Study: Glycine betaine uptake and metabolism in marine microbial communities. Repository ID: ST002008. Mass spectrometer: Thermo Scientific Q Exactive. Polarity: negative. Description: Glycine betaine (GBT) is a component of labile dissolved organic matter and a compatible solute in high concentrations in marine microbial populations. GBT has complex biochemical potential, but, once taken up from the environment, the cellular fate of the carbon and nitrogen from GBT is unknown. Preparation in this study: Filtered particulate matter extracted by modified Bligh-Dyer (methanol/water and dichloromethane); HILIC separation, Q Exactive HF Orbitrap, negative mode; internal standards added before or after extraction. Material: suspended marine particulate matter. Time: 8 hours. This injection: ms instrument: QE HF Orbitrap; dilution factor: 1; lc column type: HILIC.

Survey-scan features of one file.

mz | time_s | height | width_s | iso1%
180.8587 | 507 | 1.7e5 | 57 | -
213.0723 | 507 | 1.1e5 | 9 | -
164.8386 | 507 | 8.8e4 | 15 | -
179.8594 | 508 | 7.4e4 | 13 | -
137.0345 | 508 | 7.3e4 | 16 | -
74.9606 | 510 | 8.3e4 | 34 | -
107.0350 | 512 | 8.8e5 | 7 | -
60.9832 | 512 | 7.9e5 | 7 | -
148.0505 | 512 | 2.7e5 | 7 | -
136.8619 | 512 | 2.6e5 | 94 | -
157.0510 | 512 | 2.0e5 | 28 | -
159.0666 | 512 | 2.0e5 | 15 | -
257.9389 | 512 | 1.7e5 | 41 | -
189.0772 | 512 | 1.1e5 | 12 | -
132.0556 | 513 | 6.7e5 | 7 | -
118.0398 | 513 | 2.1e5 | 7 | -
198.0777 | 513 | 1.1e5 | 7 | -
144.0556 | 513 | 8.8e4 | 24 | -
239.1126 | 513 | 5.2e4 | 7 | -
129.8918 | 515 | 3.3e5 | 36 | -
61.0269 | 515 | 1.4e5 | 11 | -
92.0241 | 516 | 4.1e5 | 4 | -
65.0132 | 516 | 3.7e5 | 5 | -
68.0129 | 516 | 2.4e5 | 15 | -
122.0347 | 516 | 2.2e5 | 10 | -
124.0505 | 516 | 2.1e5 | 6 | -
107.0238 | 516 | 1.8e5 | 8 | -
208.0611 | 516 | 7.0e4 | 24 | -
161.0455 | 516 | 6.2e4 | 10 | -
60.9836 | 517 | 5.0e5 | 7 | -
117.0181 | 517 | 5.6e4 | 7 | -
116.0242 | 518 | 7.5e4 | 8 | -
61.0165 | 520 | 6.7e5 | 7 | -
246.0569 | 520 | 3.8e5 | 86 | -
100.0028 | 520 | 9.9e4 | 20 | -
174.8602 | 521 | 9.7e4 | 18 | -
100.0392 | 521 | 6.2e4 | 11 | -
60.9672 | 522 | 1.6e5 | 8 | -
213.0726 | 522 | 8.3e4 | 16 | -
311.1689 | 522 | 5.7e4 | 19 | -
189.0155 | 523 | 3.5e5 | 12 | -
118.0399 | 523 | 2.1e5 | 19 | -
176.8581 | 523 | 1.1e5 | 32 | -
162.8416 | 523 | 5.9e4 | 10 | -
132.8667 | 524 | 8.9e5 | 61 | -
156.9966 | 524 | 7.5e4 | 29 | -
92.0493 | 524 | 6.8e4 | 12 | -
288.9089 | 524 | 6.3e4 | 15 | -
96.0079 | 524 | 6.1e4 | 29 | -
61.0169 | 525 | 3.6e5 | 4 | -
96.9762 | 525 | 1.2e5 | 17 | -
191.0124 | 525 | 1.1e5 | 15 | -
201.1125 | 525 | 1.0e5 | 14 | -
108.9362 | 525 | 6.0e4 | 10 | -
146.0236 | 525 | 4.8e4 | 6 | -
136.0118 | 526 | 1.3e5 | 10 | -
61.0013 | 527 | 4.1e5 | 11 | -
232.9243 | 527 | 8.8e4 | 47 | -
162.0664 | 527 | 7.7e4 | 12 | -
61.0066 | 527 | 7.4e4 | 15 | -
138.8589 | 527 | 6.3e4 | 21 | -
150.0410 | 528 | 1.2e5 | 12 | -
65.9971 | 528 | 1.1e5 | 26 | -
137.0346 | 528 | 9.7e4 | 6 | -
146.0713 | 528 | 6.3e4 | 12 | -
72.0078 | 528 | 6.0e4 | 11 | -
156.0422 | 529 | 7.2e4 | 10 | -
176.8252 | 529 | 5.1e4 | 11 | -
66.0085 | 530 | 1.7e5 | 12 | -
108.0191 | 530 | 1.0e5 | 9 | -
128.0089 | 530 | 6.9e4 | 18 | -
96.0555 | 530 | 6.3e4 | 16 | -
239.1125 | 530 | 4.5e4 | 14 | -
210.0588 | 531 | 9.5e4 | 37 | -
248.0531 | 532 | 1.7e5 | 49 | -
61.0045 | 532 | 1.0e5 | 16 | -
169.0973 | 532 | 8.0e4 | 16 | -
182.8558 | 532 | 7.2e4 | 30 | -
152.0013 | 533 | 1.2e5 | 29 | -
141.0003 | 534 | 5.6e4 | 7 | -
149.0455 | 535 | 5.2e4 | 17 | -
97.0394 | 535 | 4.8e4 | 6 | -
60.9666 | 536 | 9.4e5 | 9 | -
61.0164 | 536 | 6.5e5 | 5 | -
61.0173 | 536 | 3.2e5 | 13 | -
250.0486 | 536 | 4.7e4 | 6 | -
60.9829 | 537 | 5.0e5 | 6 | -
92.0493 | 538 | 3.8e4 | 5 | -
100.0391 | 539 | 5.1e4 | 12 | -
61.0009 | 540 | 4.3e5 | 4 | -
107.0432 | 541 | 2.6e5 | 5 | -
133.0508 | 541 | 2.4e5 | 4 | -
157.0510 | 541 | 2.3e5 | 4 | -
115.0024 | 541 | 2.0e5 | 12 | -
159.0666 | 541 | 1.9e5 | 4 | -
198.0778 | 541 | 1.2e5 | 23 | -
90.0084 | 541 | 8.4e4 | 20 | -
93.0081 | 541 | 7.6e4 | 20 | -
121.0395 | 541 | 5.7e4 | 20 | -
187.0616 | 541 | 5.5e4 | 6 | -
325.1840 | 541 | 3.7e4 | 23 | -
71.0125 | 541 | 9.6e4 | 29 | -
60.9785 | 541 | 8.5e4 | 6 | -
284.2677 | 541 | 7.5e4 | 14 | -
152.9948 | 542 | 1.4e5 | 11 | -
193.0499 | 542 | 5.4e4 | 9 | -
259.9358 | 542 | 4.4e4 | 11 | -
200.9970 | 542 | 3.0e4 | 8 | -
130.9561 | 543 | 4.0e4 | 26 | -
228.0696 | 543 | 3.9e4 | 4 | -
213.0723 | 544 | 6.1e4 | 16 | -
176.8252 | 544 | 5.3e4 | 15 | -
72.0078 | 544 | 4.6e4 | 25 | -
97.0394 | 544 | 3.5e4 | 5 | -
146.0713 | 545 | 5.7e4 | 15 | -
173.0813 | 546 | 1.4e5 | 17 | -
102.0547 | 548 | 4.8e4 | 8 | -
208.0612 | 548 | 3.5e4 | 19 | -
123.0075 | 548 | 3.5e4 | 16 | -
217.1076 | 549 | 6.5e4 | 13 | -
185.0099 | 549 | 4.7e4 | 24 | -
164.8384 | 549 | 3.9e4 | 5 | -
124.1207 | 551 | 5.5e4 | 14 | -
144.8686 | 552 | 2.5e5 | 74 | -
127.0753 | 552 | 1.0e5 | 14 | -
189.0771 | 552 | 5.2e4 | 6 | -
213.0882 | 552 | 3.8e4 | 6 | -
107.0369 | 553 | 4.2e4 | 7 | -
250.9760 | 554 | 9.5e4 | 22 | -
128.0341 | 555 | 3.9e4 | 20 | -
60.9827 | 555 | 3.3e5 | 7 | -
330.4812 | 555 | 7.9e4 | 12 | -
216.0984 | 555 | 6.5e4 | 16 | -
100.0392 | 555 | 4.4e4 | 6 | -
358.9798 | 555 | 4.2e4 | 15 | -
129.0295 | 555 | 2.5e4 | 7 | -
97.9718 | 556 | 1.4e5 | 54 | -
303.9794 | 556 | 1.0e5 | 23 | -
60.9672 | 556 | 6.3e4 | 5 | -
112.9980 | 557 | 2.7e5 | 98 | -
112.9218 | 557 | 2.6e5 | 49 | -
356.9828 | 557 | 7.9e4 | 19 | -
91.9654 | 557 | 6.4e4 | 21 | -
411.9833 | 557 | 3.7e4 | 13 | -
110.9248 | 558 | 3.3e5 | 54 | -
74.9389 | 558 | 2.7e5 | 26 | -
301.9823 | 558 | 1.4e5 | 18 | -
61.0029 | 558 | 9.4e4 | 13 | -
108.9186 | 558 | 7.9e4 | 21 | -
127.9422 | 558 | 5.1e4 | 20 | -
407.9890 | 558 | 4.3e4 | 10 | -
266.9049 | 558 | 2.8e4 | 8 | -
187.0967 | 559 | 2.9e5 | 15 | 10
462.9891 | 559 | 8.9e4 | 12 | -
106.9215 | 559 | 8.5e4 | 19 | -
305.9766 | 559 | 5.4e4 | 27 | -
93.0438 | 559 | 3.6e4 | 11 | -
178.9485 | 559 | 3.3e4 | 8 | -
408.9873 | 559 | 2.8e4 | 6 | -
142.9718 | 560 | 5.6e5 | 21 | -
87.9713 | 560 | 4.7e5 | 20 | -
299.9853 | 560 | 6.3e4 | 24 | -
409.9859 | 560 | 6.0e4 | 9 | -
84.0190 | 560 | 3.3e4 | 8 | -
140.9747 | 561 | 6.7e5 | 21 | -
195.9754 | 561 | 6.5e5 | 23 | -
193.9783 | 561 | 4.3e5 | 20 | -
89.9684 | 561 | 3.4e5 | 19 | -
244.0823 | 561 | 3.2e5 | 15 | -
197.9724 | 561 | 3.0e5 | 20 | -
144.9689 | 561 | 2.1e5 | 20 | -
125.9452 | 561 | 1.5e5 | 21 | -
123.9481 | 561 | 1.4e5 | 19 | -
329.4826 | 561 | 9.9e4 | 15 | -
354.9857 | 561 | 9.3e4 | 11 | -
246.9820 | 561 | 9.0e4 | 20 | -
355.9843 | 561 | 7.6e4 | 13 | -
199.9696 | 561 | 7.6e4 | 19 | -
328.4840 | 561 | 7.1e4 | 16 | -
464.9858 | 561 | 6.9e4 | 19 | -
460.9923 | 561 | 6.1e4 | 22 | -
111.9256 | 561 | 5.9e4 | 33 | -
135.0440 | 561 | 3.0e4 | 8 | -
224.0382 | 561 | 2.9e4 | 9 | -
61.0007 | 562 | 3.1e5 | 8 | -
172.0275 | 562 | 4.8e4 | 18 | -
99.9245 | 562 | 3.4e4 | 8 | -
126.9023 | 565 | 1.6e5 | 45 | -
100.9698 | 565 | 4.5e4 | 17 | -
93.0081 | 566 | 1.1e5 | 8 | -
90.0084 | 566 | 9.9e4 | 7 | -
179.0341 | 566 | 4.7e4 | 11 | -
146.0348 | 566 | 4.6e4 | 8 | -
228.0694 | 566 | 4.2e4 | 19 | -
60.9831 | 567 | 3.8e5 | 6 | -
128.8994 | 568 | 1.0e5 | 46 | -
232.9243 | 568 | 8.2e4 | 7 | -
182.8606 | 568 | 7.5e4 | 7 | -
216.0885 | 568 | 4.1e4 | 6 | -
144.8685 | 569 | 4.0e5 | 7 | -
148.8626 | 569 | 1.4e5 | 7 | -
112.9843 | 569 | 1.3e5 | 34 | -
282.0840 | 569 | 1.1e5 | 5 | -
74.9606 | 569 | 1.1e5 | 7 | -
160.8410 | 569 | 9.5e4 | 7 | -
138.0660 | 569 | 8.2e4 | 5 | -
191.0190 | 569 | 8.1e4 | 8 | -
101.0231 | 569 | 7.5e4 | 5 | -
149.0454 | 569 | 6.8e4 | 8 | -
169.0973 | 569 | 4.9e4 | 9 | -
146.8657 | 569 | 3.6e5 | 71 | -
92.9586 | 569 | 1.9e5 | 12 | -
61.0358 | 569 | 1.5e5 | 5 | -
199.1695 | 569 | 1.1e5 | 5 | -
169.0079 | 569 | 8.9e4 | 6 | -
225.0888 | 569 | 6.8e4 | 6 | -
138.8589 | 569 | 6.6e4 | 15 | -
134.8824 | 570 | 4.0e5 | 8 | -
210.9310 | 570 | 1.6e5 | 7 | -
178.8579 | 570 | 1.1e5 | 5 | -
224.9713 | 570 | 1.0e5 | 7 | -
286.9116 | 570 | 9.6e4 | 7 | -
164.0343 | 570 | 9.6e4 | 4 | -
137.0344 | 570 | 8.3e4 | 9 | -
268.8008 | 570 | 7.7e4 | 6 | -
239.1060 | 570 | 7.5e4 | 8 | -
173.0457 | 570 | 5.8e4 | 7 | -
197.8072 | 571 | 6.3e5 | 7 | -
195.8101 | 571 | 5.0e5 | 7 | -
199.8042 | 571 | 4.4e5 | 5 | -
208.9340 | 571 | 3.7e5 | 7 | -
159.9044 | 571 | 2.3e5 | 5 | -
164.8383 | 571 | 2.0e5 | 6 | -
162.8415 | 571 | 1.7e5 | 6 | -
114.9191 | 571 | 8.8e4 | 19 | -
166.8346 | 571 | 8.1e4 | 7 | -
60.9667 | 572 | 7.5e5 | 8 | -
61.0263 | 572 | 1.8e5 | 6 | -
96.9762 | 572 | 1.4e5 | 41 | -
60.8694 | 573 | 6.4e5 | 5 | -
174.8280 | 573 | 5.3e5 | 7 | -
135.8936 | 573 | 3.0e5 | 8 | -
60.9572 | 573 | 1.7e5 | 7 | -
182.9292 | 573 | 1.4e5 | 4 | -
114.0547 | 573 | 8.5e4 | 11 | -
169.8330 | 574 | 7.9e5 | 7 | -
167.8357 | 574 | 6.5e5 | 7 | -
171.8303 | 574 | 3.8e5 | 6 | -
176.8251 | 574 | 1.7e5 | 9 | -
132.8991 | 574 | 1.1e5 | 14 | -
60.9827 | 575 | 9.5e5 | 10 | -
87.0438 | 575 | 4.8e5 | 40 | -
184.0065 | 575 | 4.5e5 | 68 | -
348.8693 | 575 | 2.0e5 | 30 | -
121.0988 | 575 | 1.7e5 | 12 | -
101.0231 | 575 | 1.6e5 | 24 | -
63.9994 | 575 | 1.4e5 | 13 | -
60.8694 | 576 | 5.7e5 | 7 | -
293.1756 | 576 | 1.4e5 | 41 | -
72.9918 | 576 | 1.2e5 | 40 | -
60.9567 | 577 | 2.9e5 | 10 | -
61.0269 | 577 | 2.5e5 | 8 | -
60.9783 | 577 | 2.1e5 | 10 | -
89.0231 | 577 | 1.2e5 | 10 | -
115.0752 | 578 | 4.7e5 | 51 | -
213.0724 | 578 | 1.7e5 | 13 | -
117.0181 | 578 | 1.0e5 | 13 | -
60.9832 | 579 | 9.3e5 | 7 | -
114.0184 | 579 | 2.1e5 | 16 | -
80.0104 | 579 | 1.9e5 | 33 | -
227.8414 | 579 | 1.3e5 | 7 | -
284.2675 | 579 | 1.0e5 | 19 | -
100.0392 | 579 | 8.6e4 | 12 | -
131.0352 | 580 | 5.6e5 | 7 | -
171.0666 | 580 | 4.4e5 | 13 | -
130.0399 | 580 | 4.2e5 | 6 | -
118.0398 | 580 | 4.1e5 | 10 | -
120.0555 | 580 | 3.7e5 | 7 | -
186.0777 | 580 | 2.8e5 | 7 | -
187.0612 | 580 | 2.0e5 | 17 | -
173.0819 | 580 | 1.7e5 | 11 | -
164.0343 | 580 | 1.1e5 | 13 | -
132.0555 | 581 | 8.8e5 | 30 | -
82.0285 | 581 | 3.4e5 | 6 | -
123.0552 | 581 | 3.1e5 | 12 | -
61.0269 | 581 | 3.0e5 | 6 | -
150.0662 | 581 | 2.9e5 | 7 | -
101.0595 | 582 | 3.1e5 | 24 | -
61.0027 | 582 | 2.8e5 | 11 | -
60.9784 | 582 | 2.5e5 | 15 | -
237.1241 | 582 | 2.2e5 | 20 | -
76.9901 | 583 | 1.8e5 | 27 | -
199.1697 | 583 | 1.7e5 | 10 | -
256.2360 | 583 | 1.2e5 | 7 | -
166.0533 | 584 | 6.9e5 | 88 | -
116.9332 | 584 | 1.8e5 | 54 | -
148.9608 | 584 | 9.7e4 | 4 | -
141.0004 | 584 | 8.6e4 | 8 | -
203.0920 | 585 | 1.3e5 | 13 | -
65.0132 | 586 | 7.9e5 | 5 | -
82.0398 | 586 | 7.2e5 | 5 | -
92.0241 | 586 | 6.5e5 | 4 | -
163.0615 | 586 | 5.4e5 | 4 | -
148.0505 | 586 | 5.1e5 | 6 | -
136.0504 | 586 | 4.9e5 | 4 | -
121.0507 | 586 | 4.5e5 | 4 | -
122.0347 | 586 | 3.7e5 | 6 | -
134.0349 | 586 | 3.6e5 | 5 | -
175.0616 | 586 | 3.6e5 | 7 | -
133.0509 | 586 | 3.5e5 | 4 | -
81.0445 | 586 | 3.0e5 | 23 | -
124.0504 | 586 | 2.9e5 | 13 | -
177.0772 | 586 | 2.3e5 | 15 | -
189.0770 | 586 | 1.9e5 | 11 | -
146.0713 | 586 | 1.9e5 | 13 | -
72.0078 | 586 | 1.4e5 | 16 | -
100.0028 | 586 | 1.2e5 | 24 | -
162.0663 | 587 | 1.8e5 | 19 | -
92.0493 | 587 | 1.7e5 | 36 | -
194.9051 | 587 | 1.6e5 | 28 | -
137.0345 | 587 | 1.1e5 | 16 | -
228.9315 | 587 | 9.9e4 | 8 | -
253.0927 | 589 | 3.6e5 | 15 | -
123.9008 | 589 | 2.7e5 | 38 | -
78.9175 | 589 | 2.0e5 | 16 | -
61.0173 | 590 | 6.4e5 | 12 | -
205.1592 | 591 | 1.8e5 | 33 | -
129.0181 | 592 | 7.2e5 | 11 | -
60.9568 | 592 | 3.1e5 | 26 | -
129.0910 | 592 | 2.2e5 | 25 | -
215.0736 | 592 | 1.9e5 | 21 | -
214.0801 | 592 | 1.7e5 | 20 | -
148.9607 | 592 | 1.5e5 | 9 | -
60.8694 | 593 | 6.5e5 | 14 | -
68.0129 | 593 | 5.7e5 | 10 | -
255.2328 | 593 | 5.3e5 | 111 | -
105.0445 | 593 | 4.8e5 | 5 | -
159.0665 | 593 | 4.0e5 | 13 | -
111.0551 | 593 | 3.8e5 | 7 | -
107.0239 | 593 | 3.4e5 | 6 | -
157.0509 | 593 | 3.3e5 | 29 | -
110.0347 | 593 | 3.2e5 | 6 | -
95.0238 | 593 | 3.2e5 | 19 | -
85.0282 | 593 | 2.9e5 | 22 | -
97.0394 | 593 | 2.4e5 | 10 | -
149.0453 | 593 | 1.6e5 | 8 | -
197.8072 | 595 | 6.8e5 | 6 | -
172.9759 | 595 | 1.2e5 | 18 | -
71.0125 | 596 | 8.7e5 | 11 | -
283.2640 | 596 | 4.5e5 | 63 | -
61.0270 | 596 | 3.6e5 | 23 | -
227.8401 | 596 | 2.0e5 | 14 | -
156.9421 | 596 | 1.9e5 | 21 | -
238.9482 | 596 | 1.2e5 | 6 | -
100.9843 | 597 | 3.4e5 | 28 | -
96.9762 | 597 | 1.4e5 | 8 | -
96.9588 | 597 | 1.1e5 | 8 | -
246.9296 | 598 | 1.8e5 | 28 | -
65.0132 | 602 | 9.6e5 | 6 | -
116.9273 | 602 | 7.6e5 | 55 | -
145.0508 | 602 | 7.5e5 | 5 | -
92.0241 | 602 | 5.7e5 | 4 | -
136.0504 | 602 | 4.8e5 | 7 | -
120.0555 | 602 | 4.0e5 | 5 | -
159.0665 | 602 | 3.5e5 | 7 | -
173.0811 | 602 | 3.4e5 | 10 | -
171.0665 | 602 | 3.4e5 | 12 | -
163.0615 | 602 | 3.4e5 | 10 | -
61.0358 | 602 | 3.4e5 | 10 | -
99.0187 | 602 | 2.5e5 | 9 | -
222.9143 | 602 | 1.3e5 | 19 | -
132.0555 | 603 | 8.0e5 | 4 | -
117.0184 | 603 | 9.6e4 | 7 | -
187.0613 | 604 | 1.3e5 | 9 | -
135.9440 | 604 | 1.3e5 | 8 | -
60.8695 | 605 | 6.4e5 | 7 | -
215.0736 | 605 | 1.7e5 | 12 | -
61.0266 | 606 | 2.4e5 | 14 | -
171.1381 | 606 | 1.6e5 | 48 | -
148.9609 | 606 | 1.1e5 | 7 | -
164.0342 | 606 | 9.9e4 | 10 | -
168.8353 | 607 | 5.1e5 | 4 | -
101.0231 | 607 | 1.2e5 | 6 | -
346.8715 | 609 | 5.3e5 | 6 | -
348.8694 | 609 | 5.0e5 | 8 | -
249.9699 | 609 | 3.1e5 | 68 | -
88.0027 | 609 | 2.5e5 | 12 | -
227.8376 | 609 | 2.2e5 | 32 | -
102.0547 | 609 | 1.8e5 | 40 | -
138.0185 | 609 | 1.6e5 | 70 | -
60.9790 | 610 | 3.3e5 | 11 | -
61.0359 | 610 | 3.1e5 | 11 | -
61.0054 | 610 | 2.8e5 | 10 | -
89.0231 | 610 | 1.5e5 | 7 | -
114.0184 | 611 | 1.8e5 | 17 | -
96.9761 | 613 | 1.4e5 | 10 | -
75.9933 | 614 | 1.5e5 | 19 | -
125.8988 | 614 | 1.5e5 | 6 | -
145.0508 | 615 | 4.2e5 | 4 | -
60.9734 | 615 | 1.7e5 | 27 | -
